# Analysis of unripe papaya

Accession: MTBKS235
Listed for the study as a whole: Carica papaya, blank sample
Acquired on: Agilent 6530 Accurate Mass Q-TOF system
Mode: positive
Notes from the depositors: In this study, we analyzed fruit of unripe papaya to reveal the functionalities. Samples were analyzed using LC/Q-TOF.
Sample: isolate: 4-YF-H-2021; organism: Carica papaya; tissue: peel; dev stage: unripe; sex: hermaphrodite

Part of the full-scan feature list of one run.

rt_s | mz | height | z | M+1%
4 | 139.967 | 1.3e3 | - | -
5 | 128.953 | 2.2e3 | - | -
5 | 121.139 | 1.6e3 | - | -
7 | 98.963 | 1.5e3 | - | -
8 | 154.968 | 1.9e3 | - | -
8 | 139.970 | 1.2e3 | - | -
8 | 114.979 | 1.6e3 | - | -
8 | 99.965 | 1.5e3 | - | -
9 | 139.967 | 1.4e3 | - | -
10 | 172.967 | 1.3e3 | - | -
12 | 112.956 | 1.4e3 | - | -
14 | 97.933 | 1.2e3 | - | -
15 | 157.966 | 1.8e3 | - | -
15 | 98.014 | 1.3e3 | - | -
15 | 694.141 | 1.1e3 | - | -
17 | 186.960 | 1.1e3 | - | -
18 | 137.964 | 1.7e3 | - | -
19 | 142.960 | 1.5e3 | - | -
20 | 200.000 | 1.7e3 | - | -
20 | 99.966 | 1.5e3 | - | -
20 | 85.942 | 1.1e3 | - | -
21 | 139.967 | 1.5e3 | - | -
21 | 112.957 | 1.7e3 | - | -
21 | 98.967 | 1.2e3 | - | -
21 | 114.979 | 1.2e3 | - | -
22 | 186.963 | 1.2e3 | - | -
24 | 98.012 | 1.4e3 | - | -
24 | 142.963 | 1.9e3 | - | -
26 | 99.968 | 1.2e3 | - | -
26 | 144.980 | 1.1e3 | - | -
27 | 122.053 | 2.3e3 | - | -
28 | 186.959 | 1.4e3 | - | -
28 | 154.970 | 1.3e3 | - | -
28 | 172.970 | 1.3e3 | - | -
28 | 98.011 | 1.2e3 | - | -
28 | 130.006 | 1.1e3 | - | -
28 | 159.969 | 1.1e3 | - | -
29 | 156.973 | 1.2e3 | - | -
29 | 142.962 | 1.8e3 | - | -
30 | 100.931 | 1.5e3 | - | -
31 | 114.980 | 1.2e3 | - | -
33 | 159.972 | 1.2e3 | - | -
34 | 112.957 | 1.8e3 | - | -
34 | 159.968 | 1.2e3 | - | -
35 | 182.982 | 3.0e3 | - | -
35 | 114.982 | 1.6e3 | - | -
37 | 172.969 | 1.1e3 | - | -
37 | 186.960 | 1.3e3 | - | -
38 | 98.965 | 1.6e3 | - | -
38 | 97.933 | 1.4e3 | - | -
38 | 126.967 | 1.2e3 | - | -
40 | 139.968 | 1.6e3 | - | -
40 | 98.012 | 1.4e3 | - | -
40 | 154.967 | 1.9e3 | - | -
40 | 142.962 | 2.0e3 | - | -
42 | 157.966 | 2.4e3 | - | -
42 | 200.001 | 1.4e3 | - | -
42 | 98.965 | 2.0e3 | - | -
43 | 186.958 | 1.3e3 | - | -
43 | 100.932 | 1.3e3 | - | -
45 | 97.934 | 1.1e3 | - | -
46 | 114.980 | 1.4e3 | - | -
46 | 139.966 | 1.5e3 | - | -
47 | 99.926 | 2.7e3 | - | -
47 | 186.959 | 1.6e3 | - | -
47 | 126.965 | 1.5e3 | - | -
48 | 159.966 | 1.4e3 | - | -
48 | 142.963 | 1.8e3 | - | -
49 | 100.940 | 1.4e3 | - | -
50 | 112.958 | 2.1e3 | - | -
51 | 98.966 | 1.8e3 | - | -
51 | 98.014 | 1.6e3 | - | -
51 | 109.947 | 1.4e3 | - | -
51 | 139.967 | 1.6e3 | - | -
52 | 142.962 | 1.9e3 | - | -
52 | 98.011 | 1.4e3 | - | -
52 | 143.035 | 1.4e3 | - | -
53 | 99.967 | 1.4e3 | - | -
54 | 121.139 | 1.7e3 | - | -
54 | 175.017 | 1.2e3 | - | -
54 | 159.968 | 1.4e3 | - | -
55 | 157.966 | 2.2e3 | - | -
55 | 142.962 | 1.9e3 | - | -
55 | 156.971 | 1.2e3 | - | -
56 | 172.973 | 1.1e3 | - | -
61 | 139.966 | 1.4e3 | - | -
62 | 114.983 | 1.3e3 | - | -
63 | 154.971 | 1.4e3 | - | -
64 | 111.092 | 1.2e3 | - | -
65 | 100.932 | 1.4e3 | - | -
66 | 186.961 | 1.4e3 | - | -
66 | 959.964 | 1.4e3 | - | -
66 | 100.937 | 1.6e3 | - | -
67 | 99.928 | 1.6e3 | - | -
68 | 172.967 | 1.2e3 | - | -
69 | 186.959 | 1.5e3 | - | -
70 | 99.925 | 1.6e3 | - | -
70 | 139.968 | 1.3e3 | - | -
70 | 125.965 | 1.2e3 | - | -
72 | 131.930 | 1.8e3 | - | -
